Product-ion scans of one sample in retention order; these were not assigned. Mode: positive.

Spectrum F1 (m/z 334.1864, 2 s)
{101.0623, 37}
{109.1372, 23}
{111.0229, 22}
{113.0853, 27}
{115.1087, 29}
{123.0262, 13}
{131.0373, 13}
{141.1819, 13}
{149.1016, 23}
{157.0438, 22}
{169.1388, 31}
{171.1587, 36}
{187.1509, 12}
{274.2808, 12}
{289.2718, 13}
{299.2918, 23}
{316.2084, 44}
{317.1257, 100}

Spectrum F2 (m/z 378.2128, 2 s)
{95.0948, 14}
{97.0305, 34}
{99.0705, 59}
{101.1206, 16}
{111.1124, 19}
{113.1077, 21}
{115.0810, 38}
{123.1053, 26}
{141.1015, 21}
{157.0831, 50}
{248.1131, 29}
{256.8986, 15}
{315.1966, 20}
{318.2391, 21}
{333.2444, 18}
{343.1882, 39}
{360.1935, 68}
{361.0916, 100}

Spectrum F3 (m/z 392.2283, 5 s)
{97.0605, 16}
{99.0190, 26}
{111.0569, 12}
{113.0037, 26}
{115.0369, 17}
{123.0946, 17}
{125.0909, 8}
{148.9647, 8}
{156.9922, 32}
{169.0525, 12}
{262.1725, 11}
{329.1426, 15}
{332.2682, 8}
{341.1576, 9}
{347.1983, 12}
{357.1491, 42}
{374.2499, 47}
{375.1177, 100}

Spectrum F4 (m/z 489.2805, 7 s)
{255.1846, 9}
{283.1491, 13}
{357.2510, 11}
{359.2149, 14}
{369.1829, 13}
{391.1964, 16}
{401.1398, 15}
{412.3229, 9}
{415.3237, 13}
{426.3355, 21}
{429.3481, 17}
{431.3181, 14}
{443.5039, 9}
{444.3630, 16}
{454.3053, 28}
{471.3910, 86}
{472.3809, 53}
{480.8286, 100}

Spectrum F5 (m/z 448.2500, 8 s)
{97.0574, 13}
{99.0318, 13}
{109.0969, 10}
{113.1007, 10}
{115.0170, 16}
{123.0399, 15}
{125.1185, 10}
{137.0870, 9}
{141.0377, 11}
{157.0124, 13}
{169.1580, 20}
{318.1630, 33}
{371.2696, 13}
{385.1708, 18}
{403.0554, 19}
{413.3263, 28}
{430.4465, 28}
{431.2229, 100}

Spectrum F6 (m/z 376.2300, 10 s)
{99.0239, 34}
{109.1213, 5}
{111.0732, 5}
{113.0654, 9}
{115.1050, 6}
{123.0581, 6}
{141.1645, 5}
{157.0850, 46}
{169.0506, 8}
{171.0904, 5}
{246.2579, 5}
{299.1360, 7}
{313.2039, 11}
{316.3205, 5}
{331.0576, 14}
{341.1437, 43}
{358.3391, 15}
{359.1888, 100}

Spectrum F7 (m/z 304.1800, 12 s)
{97.0644, 34}
{99.0439, 91}
{111.0441, 21}
{113.0599, 32}
{121.1014, 22}
{125.0599, 18}
{127.0756, 40}
{139.0730, 17}
{141.0542, 24}
{159.0661, 42}
{167.1075, 21}
{169.0852, 26}
{185.0837, 16}
{185.1171, 22}
{215.1279, 100}
{241.1076, 18}
{269.1036, 21}
{269.1383, 26}

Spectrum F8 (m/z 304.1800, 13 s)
{97.1141, 6}
{99.0823, 10}
{113.0526, 5}
{157.1194, 5}
{169.2023, 8}
{185.2251, 4}
{215.1103, 5}
{227.2184, 5}
{241.1382, 4}
{269.1153, 17}
{287.1347, 100}

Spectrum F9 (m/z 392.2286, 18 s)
{97.1123, 18}
{99.0321, 23}
{101.0958, 10}
{111.0671, 13}
{113.0316, 25}
{115.0670, 15}
{123.1652, 13}
{139.1418, 9}
{149.0274, 10}
{157.1212, 28}
{169.0383, 10}
{262.1897, 9}
{329.2495, 24}
{341.2465, 12}
{347.2552, 10}
{357.1301, 42}
{374.2719, 50}
{375.1648, 100}

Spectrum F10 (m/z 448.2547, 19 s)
{99.0283, 17}
{109.0624, 13}
{113.0738, 11}
{115.0797, 15}
{123.0795, 14}
{141.1420, 9}
{157.1156, 18}
{169.0707, 28}
{204.2076, 9}
{318.2235, 33}
{371.3341, 12}
{373.1866, 8}
{385.2183, 18}
{403.2955, 10}
{413.3486, 33}
{429.7258, 8}
{430.4096, 18}
{431.2438, 100}

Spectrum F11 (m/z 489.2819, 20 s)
{169.0827, 8}
{255.2321, 10}
{357.2345, 15}
{359.1948, 17}
{369.1723, 24}
{391.1104, 25}
{401.1548, 15}
{414.1083, 8}
{426.3750, 9}
{429.3270, 19}
{431.3220, 14}
{443.3178, 13}
{445.1696, 10}
{454.4243, 31}
{470.2545, 10}
{471.2495, 100}
{472.2827, 92}
{480.8431, 78}

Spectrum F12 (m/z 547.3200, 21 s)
{123.1420, 10}
{255.1387, 11}
{300.3067, 8}
{417.2223, 37}
{427.2583, 15}
{449.2081, 19}
{459.2923, 15}
{470.3938, 12}
{487.2996, 22}
{489.3136, 20}
{501.2987, 18}
{503.3859, 11}
{512.3350, 20}
{528.5775, 37}
{529.4101, 91}
{530.2815, 57}
{538.5885, 8}
{547.3148, 100}

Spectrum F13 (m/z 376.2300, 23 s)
{97.1199, 8}
{99.0806, 35}
{111.1034, 6}
{113.1194, 10}
{115.1419, 7}
{123.1643, 8}
{124.9990, 5}
{141.1622, 7}
{157.0368, 55}
{169.1702, 9}
{246.1370, 8}
{299.2534, 8}
{313.1275, 9}
{316.2160, 7}
{331.1068, 14}
{341.2409, 41}
{358.3764, 20}
{359.2085, 100}

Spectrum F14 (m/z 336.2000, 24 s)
{97.0580, 11}
{99.1257, 14}
{113.1477, 8}
{115.0836, 23}
{123.1128, 12}
{131.1132, 9}
{190.1389, 9}
{206.2354, 9}
{248.1879, 10}
{276.2964, 9}
{278.1966, 15}
{285.1331, 10}
{291.2712, 8}
{294.2822, 11}
{301.2250, 28}
{308.2768, 9}
{318.3025, 100}
{319.1852, 60}

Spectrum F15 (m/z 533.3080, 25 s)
{253.2029, 10}
{343.3367, 11}
{345.3071, 12}
{389.2265, 13}
{403.2139, 37}
{435.1559, 28}
{445.2703, 11}
{457.3486, 15}
{473.2394, 26}
{475.3770, 25}
{487.1002, 12}
{488.2962, 12}
{489.4275, 19}
{497.3642, 12}
{498.3070, 26}
{515.1862, 100}
{516.3246, 82}
{524.9105, 79}

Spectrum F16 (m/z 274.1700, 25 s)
{101.0600, 10}
{109.0652, 4}
{111.0442, 9}
{111.0806, 17}
{113.0598, 26}
{169.1225, 11}
{183.1385, 6}
{193.1226, 45}
{211.1334, 42}
{221.1178, 36}
{239.1283, 100}
{257.1021, 5}
{257.1389, 40}

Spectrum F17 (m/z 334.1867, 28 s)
{97.1134, 23}
{99.1107, 19}
{100.9784, 22}
{111.0573, 14}
{113.0747, 31}
{115.1412, 14}
{123.0901, 12}
{131.1017, 14}
{141.0779, 13}
{149.0101, 13}
{157.0822, 18}
{167.0082, 11}
{169.0810, 20}
{171.1748, 26}
{271.1527, 14}
{299.2037, 22}
{316.2553, 39}
{317.1896, 100}

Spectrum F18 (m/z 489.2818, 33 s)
{123.0592, 11}
{283.1404, 15}
{285.1649, 13}
{299.1908, 13}
{359.2132, 14}
{369.3123, 17}
{377.1859, 12}
{391.0999, 16}
{401.2000, 25}
{429.2692, 18}
{431.2632, 20}
{444.1807, 13}
{445.2325, 17}
{454.3010, 28}
{471.2216, 94}
{472.2294, 96}
{480.8300, 74}
{489.2859, 100}

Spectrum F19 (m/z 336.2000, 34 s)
{98.9887, 17}
{101.0578, 9}
{109.1235, 8}
{113.0952, 9}
{115.1346, 16}
{123.1244, 21}
{131.1688, 14}
{173.0646, 9}
{273.2408, 8}
{276.1763, 9}
{278.1951, 16}
{285.1347, 9}
{290.3488, 15}
{292.2931, 14}
{293.0157, 9}
{301.0424, 16}
{318.2043, 95}
{319.2302, 100}

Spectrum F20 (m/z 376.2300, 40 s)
{99.0131, 37}
{109.1011, 4}
{111.0421, 6}
{113.0467, 8}
{115.0402, 5}
{123.0485, 6}
{141.1676, 4}
{157.0009, 48}
{169.0700, 8}
{246.2372, 7}
{299.2329, 6}
{301.1313, 6}
{313.2074, 8}
{316.3264, 7}
{331.1938, 11}
{341.1667, 33}
{358.3932, 19}
{359.1624, 100}

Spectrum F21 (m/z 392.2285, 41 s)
{97.0513, 18}
{99.0253, 28}
{101.0484, 10}
{111.0959, 9}
{113.0622, 23}
{115.1374, 16}
{123.0258, 13}
{149.0810, 9}
{157.0163, 27}
{169.0696, 12}
{171.0153, 12}
{329.1950, 11}
{341.1446, 11}
{347.2269, 10}
{356.1574, 10}
{357.1709, 30}
{374.2641, 43}
{375.1512, 100}

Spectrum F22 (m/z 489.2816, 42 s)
{123.0430, 10}
{283.1296, 9}
{329.2383, 11}
{359.1061, 18}
{369.2296, 14}
{385.2634, 10}
{391.1604, 21}
{401.1868, 18}
{426.2926, 12}
{429.1136, 24}
{431.3503, 13}
{443.3165, 16}
{445.1896, 13}
{453.3282, 12}
{454.2521, 17}
{471.1865, 100}
{472.2142, 85}
{480.8009, 52}

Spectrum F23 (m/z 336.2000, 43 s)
{97.0648, 81}
{99.0436, 45}
{101.0598, 68}
{115.0755, 38}
{123.0802, 54}
{131.0703, 34}
{134.9483, 32}
{138.0908, 37}
{142.0990, 34}
{164.1079, 40}
{169.0857, 33}
{205.2448, 39}
{222.1489, 47}
{267.9256, 32}
{276.1313, 47}
{318.1767, 60}
{318.2094, 100}
{318.2447, 42}

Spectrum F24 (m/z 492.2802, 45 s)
{113.0249, 17}
{123.0618, 14}
{125.1014, 8}
{139.0449, 8}
{156.9603, 11}
{248.0311, 7}
{287.2763, 7}
{362.2240, 30}
{415.2599, 11}
{417.1085, 9}
{425.3602, 7}
{429.3342, 16}
{432.2929, 21}
{447.2974, 7}
{457.0324, 36}
{473.3164, 15}
{474.4148, 100}
{475.2589, 64}

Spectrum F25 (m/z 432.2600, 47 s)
{111.0570, 4}
{113.0727, 5}
{123.0448, 5}
{302.2752, 5}
{355.1229, 8}
{369.1734, 7}
{381.1902, 4}
{387.1144, 9}
{397.1366, 15}
{415.1253, 100}

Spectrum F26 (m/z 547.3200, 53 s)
{229.1856, 11}
{303.1885, 9}
{305.2093, 10}
{360.8816, 11}
{415.2478, 15}
{417.2643, 40}
{427.3851, 11}
{449.0631, 23}
{459.2558, 15}
{471.2495, 11}
{487.0942, 19}
{489.2517, 24}
{503.4444, 14}
{511.3882, 11}
{512.3402, 35}
{528.5635, 49}
{529.4280, 100}
{530.2953, 51}

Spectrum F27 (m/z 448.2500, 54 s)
{99.1166, 11}
{109.0524, 9}
{113.0870, 11}
{115.0194, 14}
{123.1615, 10}
{141.0612, 12}
{157.1063, 12}
{169.0862, 24}
{204.1435, 10}
{301.1906, 8}
{318.2281, 34}
{371.2329, 11}
{385.3009, 15}
{397.3274, 8}
{403.2941, 17}
{413.2238, 37}
{430.3575, 25}
{431.2380, 100}

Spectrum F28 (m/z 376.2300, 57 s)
{97.0349, 13}
{99.0431, 42}
{109.1349, 5}
{111.1281, 5}
{113.0287, 8}
{115.0517, 6}
{123.1114, 7}
{141.1417, 4}
{157.1118, 63}
{169.0452, 12}
{171.0603, 5}
{246.1856, 9}
{299.0731, 7}
{313.1662, 8}
{325.1506, 5}
{331.1136, 11}
{341.1541, 42}
{359.1650, 100}

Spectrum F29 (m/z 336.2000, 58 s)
{97.0719, 11}
{99.1287, 8}
{101.1040, 19}
{109.1398, 11}
{113.1235, 11}
{115.1445, 10}
{123.0629, 16}
{131.1256, 9}
{157.1540, 8}
{169.1878, 10}
{248.2185, 8}
{273.2435, 8}
{276.2325, 17}
{285.2535, 7}
{300.3543, 15}
{301.1867, 21}
{318.2027, 100}
{319.2397, 52}

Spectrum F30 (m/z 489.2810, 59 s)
{283.2039, 9}
{285.1002, 10}
{329.1429, 8}
{359.2446, 16}
{369.2578, 17}
{391.0677, 21}
{398.6782, 10}
{401.1926, 13}
{415.2891, 9}
{426.3010, 11}
{429.2716, 22}
{431.1686, 14}
{443.2965, 10}
{453.3023, 19}
{454.3139, 14}
{471.3490, 100}
{472.3854, 46}
{480.8718, 52}

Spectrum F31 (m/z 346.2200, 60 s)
{97.1278, 4}
{99.1320, 4}
{113.0702, 6}
{269.2072, 5}
{283.1372, 7}
{295.2907, 6}
{301.2901, 12}
{311.2109, 7}
{328.2456, 14}
{329.1985, 100}

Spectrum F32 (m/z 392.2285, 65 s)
{109.1000, 7}
{113.1028, 19}
{115.1550, 11}
{123.1382, 12}
{141.1856, 8}
{157.0908, 26}
{167.1915, 8}
{169.2046, 7}
{171.1820, 8}
{262.2101, 7}
{315.1350, 7}
{329.2289, 18}
{332.2231, 11}
{341.2547, 10}
{347.3467, 9}
{357.2436, 30}
{374.2299, 52}
{375.2004, 100}

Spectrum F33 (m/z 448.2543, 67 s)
{97.0314, 11}
{99.0514, 18}
{109.0780, 10}
{113.0392, 14}
{115.0519, 16}
{123.1121, 17}
{125.0525, 10}
{141.1243, 11}
{157.0711, 15}
{169.0292, 28}
{204.1595, 9}
{318.1860, 33}
{371.2642, 12}
{385.3197, 13}
{403.3168, 17}
{413.1468, 41}
{430.4043, 32}
{431.2166, 100}

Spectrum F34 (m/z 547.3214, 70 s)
{123.1132, 9}
{245.0644, 10}
{341.2389, 10}
{373.1223, 10}
{417.2910, 52}
{447.2708, 9}
{449.1550, 19}
{459.2713, 17}
{487.3383, 36}
{489.3803, 26}
{494.2820, 11}
{501.4084, 15}
{503.4106, 10}
{511.4197, 13}
{512.3243, 47}
{528.8545, 66}
{529.6537, 100}
{530.4683, 54}

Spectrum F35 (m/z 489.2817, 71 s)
{283.2086, 9}
{315.0031, 13}
{359.3112, 14}
{369.1682, 18}
{385.2226, 9}
{391.0749, 13}
{401.1647, 21}
{426.2979, 17}
{429.2460, 22}
{431.2841, 9}
{443.3255, 12}
{445.1792, 10}
{453.3808, 9}
{454.2006, 18}
{471.2349, 72}
{472.3161, 71}
{480.8548, 46}
{489.2863, 100}

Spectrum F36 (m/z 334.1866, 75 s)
{97.0420, 33}
{99.0834, 26}
{109.0424, 16}
{111.1404, 12}
{113.1442, 20}
{115.0661, 22}
{123.1080, 11}
{149.1097, 11}
{157.1129, 20}
{167.1651, 15}
{169.1213, 26}
{171.1361, 27}
{215.2032, 11}
{271.2301, 14}
{274.1465, 9}
{299.1220, 15}
{316.2758, 33}
{317.1000, 100}

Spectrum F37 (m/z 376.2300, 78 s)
{97.1276, 11}
{99.0666, 34}
{111.1081, 7}
{113.0587, 9}
{115.0970, 7}
{123.0435, 6}
{141.0323, 5}
{157.0961, 59}
{169.1337, 8}
{171.1827, 5}
{246.2323, 7}
{299.1357, 8}
{301.1736, 5}
{313.2264, 9}
{331.1459, 10}
{341.1161, 45}
{358.3161, 20}
{359.1692, 100}

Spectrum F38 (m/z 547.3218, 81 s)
{269.1260, 15}
{311.3005, 12}
{331.1663, 11}
{341.1399, 13}
{359.1583, 17}
{389.3120, 11}
{403.3422, 14}
{417.1153, 63}
{427.2111, 25}
{449.1253, 38}
{459.2100, 16}
{473.3166, 13}
{487.1540, 24}
{489.2435, 30}
{512.2506, 55}
{528.8357, 85}
{529.4597, 100}
{530.2949, 77}

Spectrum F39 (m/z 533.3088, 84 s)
{343.3306, 9}
{403.3234, 26}
{419.2139, 8}
{435.1764, 13}
{445.1879, 15}
{456.4653, 8}
{457.3704, 11}
{459.3313, 11}
{473.2357, 26}
{475.3137, 15}
{487.4134, 9}
{489.3514, 9}
{497.4880, 10}
{498.3309, 20}
{515.2347, 67}
{516.3373, 45}
{524.9897, 42}
{533.3124, 100}

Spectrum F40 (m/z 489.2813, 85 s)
{123.0182, 12}
{255.2559, 12}
{357.1467, 10}
{359.3073, 12}
{385.2926, 10}
{391.1867, 14}
{401.2475, 13}
{426.3470, 16}
{427.4711, 10}
{429.3919, 19}
{431.2336, 17}
{443.2944, 16}
{444.2851, 16}
{445.2820, 16}
{454.3207, 27}
{471.2418, 100}
{472.2533, 84}
{480.8737, 75}

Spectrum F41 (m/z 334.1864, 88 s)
{97.1318, 30}
{99.1233, 15}
{101.1221, 28}
{111.0437, 8}
{113.0995, 21}
{115.0651, 14}
{123.0798, 12}
{139.1482, 8}
{141.1585, 9}
{149.0128, 17}
{155.1165, 7}
{157.1067, 23}
{169.0805, 27}
{171.0975, 16}
{257.1835, 9}
{299.2101, 26}
{316.2128, 38}
{317.1830, 100}

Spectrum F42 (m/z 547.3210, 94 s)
{262.2620, 10}
{374.2031, 10}
{417.3129, 49}
{427.1818, 13}
{433.2780, 10}
{449.1186, 17}
{453.2425, 10}
{459.3191, 14}
{471.3885, 14}
{487.0748, 26}
{489.3120, 14}
{501.2799, 10}
{502.2794, 11}
{503.3102, 15}
{512.2794, 33}
{528.7607, 65}
{529.5151, 100}
{530.4177, 48}

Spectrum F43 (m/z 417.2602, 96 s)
{97.1331, 6}
{99.0863, 9}
{113.0638, 6}
{123.0743, 8}
{137.1508, 4}
{138.9749, 4}
{153.1576, 6}
{157.0409, 8}
{169.1340, 7}
{288.2069, 5}
{341.1524, 13}
{355.1660, 11}
{373.1984, 18}
{383.1664, 25}
{400.3943, 19}
{401.2425, 100}

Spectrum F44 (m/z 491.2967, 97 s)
{109.1406, 9}
{111.0862, 12}
{113.0566, 14}
{123.0930, 14}
{136.9405, 8}
{139.0560, 7}
{157.0399, 14}
{171.1563, 7}
{248.2648, 8}
{362.2223, 31}
{415.3076, 8}
{429.1555, 15}
{432.3024, 29}
{447.2995, 10}
{457.2807, 32}
{473.4815, 14}
{474.5691, 100}
{475.3942, 70}

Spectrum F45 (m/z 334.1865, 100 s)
{97.0418, 20}
{99.0675, 13}
{109.0980, 11}
{111.1201, 12}
{113.1316, 18}
{115.1391, 18}
{131.1699, 8}
{149.1541, 12}
{157.0213, 17}
{167.0618, 14}
{169.1194, 26}
{171.0813, 14}
{215.2453, 9}
{257.1495, 9}
{271.2315, 10}
{299.1735, 20}
{316.2383, 41}
{317.2308, 100}

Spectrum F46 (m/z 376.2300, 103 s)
{97.1324, 10}
{99.0538, 28}
{111.1465, 5}
{113.0704, 9}
{115.0813, 5}
{123.0691, 6}
{125.1214, 4}
{141.0887, 5}
{157.0282, 44}
{169.1687, 10}
{171.1026, 4}
{246.2979, 5}
{299.2173, 7}
{313.2440, 6}
{331.1675, 8}
{340.3609, 4}
{341.1796, 37}
{359.0656, 100}

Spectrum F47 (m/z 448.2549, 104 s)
{97.0794, 12}
{99.0900, 13}
{109.0691, 8}
{111.0664, 9}
{113.0406, 13}
{115.0916, 14}
{123.0982, 14}
{141.1748, 11}
{157.0785, 15}
{169.0882, 24}
{204.2013, 11}
{318.2149, 32}
{371.2487, 11}
{385.3042, 16}
{403.3475, 15}
{413.2454, 27}
{430.3890, 21}
{431.2366, 100}

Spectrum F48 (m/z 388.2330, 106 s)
{123.0729, 5}
{256.8429, 5}
{273.0876, 5}
{291.1245, 6}
{301.1221, 5}
{313.2481, 4}
{326.2128, 6}
{327.2958, 5}
{329.2163, 17}
{331.2478, 11}
{343.2964, 9}
{344.2701, 12}
{345.2198, 7}
{347.2971, 5}
{353.2586, 13}
{354.1976, 8}
{371.2599, 79}
{372.2049, 100}

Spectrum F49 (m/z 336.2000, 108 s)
{95.1230, 6}
{101.0994, 12}
{111.1210, 7}
{112.9104, 10}
{115.1330, 9}
{123.0949, 7}
{131.0506, 10}
{138.1758, 5}
{141.1449, 4}
{178.2135, 6}
{222.2363, 6}
{248.2237, 11}
{276.2224, 13}
{290.2933, 14}
{291.2020, 5}
{301.1985, 10}
{318.1943, 100}
{319.2449, 46}

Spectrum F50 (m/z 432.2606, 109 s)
{99.0931, 7}
{113.0659, 4}
{123.1023, 5}
{157.0872, 5}
{302.3141, 4}
{355.2434, 4}
{369.2126, 8}
{387.2406, 6}
{397.2470, 14}
{415.2621, 100}

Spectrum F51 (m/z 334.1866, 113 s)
{97.0878, 30}
{99.1088, 16}
{101.1163, 21}
{109.1231, 17}
{111.0403, 19}
{113.1130, 29}
{115.1376, 26}
{123.1218, 15}
{149.0652, 16}
{157.0770, 17}
{169.1306, 21}
{171.1543, 29}
{215.1456, 12}
{274.1692, 13}
{289.2173, 17}
{299.1623, 20}
{316.3327, 54}
{317.1341, 100}

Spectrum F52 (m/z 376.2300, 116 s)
{97.0743, 11}
{99.0467, 33}
{111.0649, 7}
{113.1128, 11}
{115.0845, 7}
{141.1353, 7}
{157.0508, 45}
{169.1060, 7}
{246.2327, 6}
{299.0967, 6}
{313.1220, 6}
{316.2042, 5}
{331.3080, 8}
{340.1850, 6}
{341.1713, 37}
{358.3949, 21}
{359.1898, 100}
{376.2319, 16}

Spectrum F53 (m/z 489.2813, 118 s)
{359.3304, 16}
{385.1388, 11}
{391.1906, 25}
{401.3245, 16}
{406.9592, 10}
{415.0290, 10}
{426.3193, 17}
{429.2337, 21}
{431.2419, 16}
{443.4389, 13}
{444.3209, 10}
{445.1797, 19}
{453.4626, 12}
{454.2253, 15}
{470.6870, 27}
{471.2969, 91}
{472.3123, 100}
{480.8273, 54}

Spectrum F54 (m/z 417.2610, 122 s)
{111.1088, 4}
{113.1434, 7}
{115.1292, 4}
{123.0568, 7}
{153.1838, 6}
{157.0464, 8}
{169.0742, 6}
{313.2967, 4}
{330.2750, 5}
{341.1130, 12}
{355.2909, 9}
{358.2097, 4}
{373.2819, 13}
{383.1875, 29}
{399.3734, 4}
{400.3940, 16}
{401.2257, 100}
{417.2668, 23}

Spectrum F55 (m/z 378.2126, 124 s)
{85.0552, 21}
{96.9902, 31}
{99.1285, 60}
{101.0874, 23}
{111.0840, 18}
{113.0619, 35}
{115.0859, 33}
{123.0840, 29}
{141.0898, 29}
{157.1509, 58}
{159.0882, 17}
{231.0343, 16}
{248.1779, 30}
{315.2245, 17}
{343.2451, 34}
{360.2192, 70}
{361.2480, 100}
{378.2107, 70}

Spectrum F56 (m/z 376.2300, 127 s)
{97.0631, 12}
{99.0451, 39}
{111.1448, 7}
{113.0403, 10}
{115.0969, 8}
{123.0776, 11}
{127.1093, 5}
{139.1343, 6}
{141.1313, 5}
{157.0562, 58}
{169.0732, 9}
{246.2321, 6}
{299.2177, 9}
{313.1438, 11}
{316.2510, 7}
{331.1966, 14}
{341.1093, 40}
{359.2188, 100}

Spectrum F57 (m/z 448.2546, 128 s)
{97.0420, 15}
{99.0873, 16}
{101.0706, 10}
{109.0331, 11}
{111.0241, 8}
{113.0105, 15}
{115.0508, 14}
{123.0075, 15}
{125.1148, 8}
{157.0518, 16}
{169.0782, 25}
{318.1740, 31}
{371.2381, 14}
{385.1687, 12}
{403.1480, 18}
{413.1913, 25}
{430.2644, 32}
{431.1811, 100}

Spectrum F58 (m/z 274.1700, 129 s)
{101.0597, 11}
{109.0652, 4}
{111.0441, 10}
{111.0805, 16}
{113.0599, 27}
{165.1281, 4}
{169.1228, 14}
{175.1125, 5}
{183.1388, 5}
{193.1228, 49}
{211.1333, 46}
{221.1176, 38}
{239.1284, 100}
{257.1012, 4}
{257.1387, 35}

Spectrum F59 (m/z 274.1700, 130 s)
{239.0646, 25}
{257.1471, 100}

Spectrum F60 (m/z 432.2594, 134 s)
{320.9997, 4}
{369.1908, 4}
{370.2134, 5}
{373.2736, 6}
{387.2742, 8}
{388.2876, 7}
{398.2065, 6}
{415.1887, 38}
{416.2156, 46}
{424.3833, 100}
{425.3048, 7}

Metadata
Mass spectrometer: LTQ Velos ETD
Run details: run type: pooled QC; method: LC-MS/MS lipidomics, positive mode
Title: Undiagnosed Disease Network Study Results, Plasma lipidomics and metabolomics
